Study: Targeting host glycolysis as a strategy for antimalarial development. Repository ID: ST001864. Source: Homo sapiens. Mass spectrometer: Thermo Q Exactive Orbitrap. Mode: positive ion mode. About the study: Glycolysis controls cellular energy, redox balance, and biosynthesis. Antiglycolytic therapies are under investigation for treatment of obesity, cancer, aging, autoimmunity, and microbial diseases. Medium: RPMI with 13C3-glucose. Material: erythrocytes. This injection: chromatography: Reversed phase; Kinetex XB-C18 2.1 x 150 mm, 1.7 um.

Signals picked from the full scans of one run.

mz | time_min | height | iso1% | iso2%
187.985 | 1.82 | 4.2e5 | - | -
205.987 | 1.82 | 4.0e5 | - | -
229.012 | 1.82 | 3.9e5 | - | -
115.965 | 1.83 | 1.5e6 | - | -
165.938 | 1.83 | 5.4e5 | - | -
180.947 | 1.83 | 5.1e5 | - | -
90.948 | 1.83 | 4.5e5 | - | -
134.956 | 1.83 | 4.1e5 | - | -
185.965 | 1.84 | 8.3e5 | - | -
230.983 | 1.84 | 5.8e5 | - | -
237.960 | 1.84 | 4.4e5 | - | -
178.946 | 1.85 | 1.9e6 | - | -
169.977 | 1.85 | 9.5e5 | - | -
140.951 | 1.85 | 9.3e5 | - | -
161.970 | 1.85 | 6.8e5 | - | -
90.508 | 1.85 | 4.6e5 | - | -
100.511 | 1.86 | 8.2e5 | - | -
219.973 | 1.86 | 6.5e5 | - | -
221.973 | 1.86 | 5.5e5 | - | -
89.508 | 1.86 | 4.3e5 | - | -
195.949 | 1.87 | 5.1e6 | 3 | 5
139.988 | 1.87 | 1.2e6 | - | -
154.990 | 1.87 | 1.1e6 | - | -
340.871 | 1.87 | 6.5e5 | - | -
196.957 | 1.87 | 6.2e5 | - | -
108.001 | 1.87 | 4.8e5 | - | -
172.957 | 1.87 | 4.7e5 | - | -
125.964 | 1.87 | 4.0e5 | - | -
236.975 | 1.87 | 3.7e5 | - | -
149.024 | 1.88 | 5.5e6 | - | -
223.944 | 1.88 | 2.7e6 | - | -
184.986 | 1.89 | 1.5e6 | - | -
98.513 | 1.89 | 8.5e5 | - | -
172.977 | 1.89 | 6.2e5 | - | -
186.981 | 1.89 | 5.8e5 | - | -
156.966 | 1.89 | 5.0e5 | - | -
158.962 | 1.91 | 7.6e6 | 3 | -
113.964 | 1.91 | 5.9e6 | - | -
128.951 | 1.91 | 5.0e6 | - | -
141.959 | 1.91 | 2.8e6 | - | -
130.967 | 1.91 | 2.7e6 | - | -
79.019 | 1.91 | 2.6e6 | - | -
148.977 | 1.91 | 2.4e6 | - | -
114.092 | 1.91 | 2.4e6 | - | -
99.513 | 1.91 | 2.1e6 | - | -
116.972 | 1.91 | 1.4e6 | - | -
146.961 | 1.91 | 1.3e6 | - | -
159.969 | 1.91 | 1.2e6 | - | -
135.946 | 1.91 | 1.2e6 | - | -
303.884 | 1.91 | 1.1e6 | - | -
182.985 | 1.91 | 1.0e6 | - | -
107.951 | 1.91 | 9.8e5 | - | -
125.961 | 1.91 | 8.5e5 | - | -
200.972 | 1.91 | 6.7e5 | - | -
143.959 | 1.91 | 6.6e5 | - | -
163.940 | 1.91 | 6.2e5 | - | -
131.930 | 1.91 | 5.4e5 | - | -
149.941 | 1.91 | 5.3e5 | - | -
141.984 | 1.91 | 5.1e5 | - | -
275.889 | 1.91 | 4.9e5 | - | -
153.956 | 1.91 | 4.5e5 | - | -
213.959 | 1.91 | 4.5e5 | - | -
126.972 | 1.91 | 4.2e5 | - | -
174.957 | 1.91 | 4.2e5 | - | -
117.960 | 1.91 | 4.0e5 | - | -
145.955 | 1.91 | 3.7e5 | - | -
113.108 | 1.94 | 2.5e6 | - | -
131.974 | 1.94 | 1.2e6 | - | -
111.969 | 1.94 | 3.7e5 | - | -
79.022 | 1.95 | 9.9e8 | - | -
81.018 | 1.95 | 4.9e7 | - | -
80.021 | 1.95 | 8.1e6 | - | -
97.512 | 1.95 | 1.0e6 | - | -
98.513 | 1.97 | 9.3e5 | - | -
115.965 | 1.98 | 9.3e5 | - | -
81.018 | 2.01 | 3.7e7 | - | -
158.962 | 2.01 | 6.7e6 | - | -
81.521 | 2.01 | 6.3e5 | - | -
100.015 | 2.01 | 5.3e5 | - | -
114.092 | 2.05 | 2.3e6 | - | -
79.030 | 2.05 | 5.7e5 | - | -
348.071 | 2.05 | 4.9e5 | - | -
98.513 | 2.07 | 9.4e5 | - | -
114.092 | 2.09 | 2.4e6 | - | -
130.967 | 2.10 | 2.2e6 | - | -
79.022 | 2.11 | 6.5e8 | - | -
70.014 | 2.12 | 8.7e5 | - | -
111.021 | 2.12 | 7.5e5 | - | -
81.027 | 2.13 | 1.5e6 | - | -
171.993 | 2.13 | 9.0e5 | - | -
79.022 | 2.20 | 6.9e8 | 0 | 5
74.061 | 2.20 | 9.5e6 | - | -
79.022 | 2.24 | 4.8e8 | - | -
81.018 | 2.28 | 2.0e7 | - | -
79.022 | 2.30 | 4.5e8 | - | -
79.022 | 2.33 | 4.4e8 | - | -
130.050 | 2.36 | 2.7e6 | 6 | -
307.083 | 2.36 | 1.2e6 | 25 | -
274.092 | 2.36 | 3.9e5 | - | -
79.022 | 2.38 | 3.8e8 | - | -
81.018 | 2.39 | 1.6e7 | - | -
74.061 | 2.46 | 9.2e6 | - | -
79.020 | 2.46 | 3.3e6 | - | -
149.024 | 2.47 | 7.4e6 | - | -
167.090 | 2.49 | 4.3e5 | - | -
81.018 | 2.52 | 1.8e7 | - | -
166.086 | 2.52 | 4.1e6 | - | -
120.081 | 2.52 | 3.5e6 | - | -
121.085 | 2.57 | 3.9e5 | - | -
79.022 | 2.59 | 2.7e8 | - | -
102.035 | 2.59 | 4.8e5 | - | -
81.018 | 2.60 | 1.3e7 | - | -
238.928 | 2.62 | 5.4e5 | - | -
210.933 | 2.62 | 5.2e5 | - | -
81.018 | 2.63 | 1.2e7 | - | -
100.076 | 2.67 | 9.0e6 | - | -
79.022 | 2.72 | 2.3e8 | - | -
100.076 | 2.76 | 9.3e6 | - | -
100.076 | 2.80 | 1.2e7 | - | -
79.022 | 2.81 | 2.3e8 | - | -
74.061 | 2.81 | 8.6e6 | - | -
81.018 | 2.89 | 1.0e7 | - | -
79.022 | 2.93 | 2.1e8 | - | -
74.061 | 2.93 | 9.4e6 | - | -
79.022 | 2.97 | 1.8e8 | - | -
74.061 | 2.98 | 1.1e7 | - | -
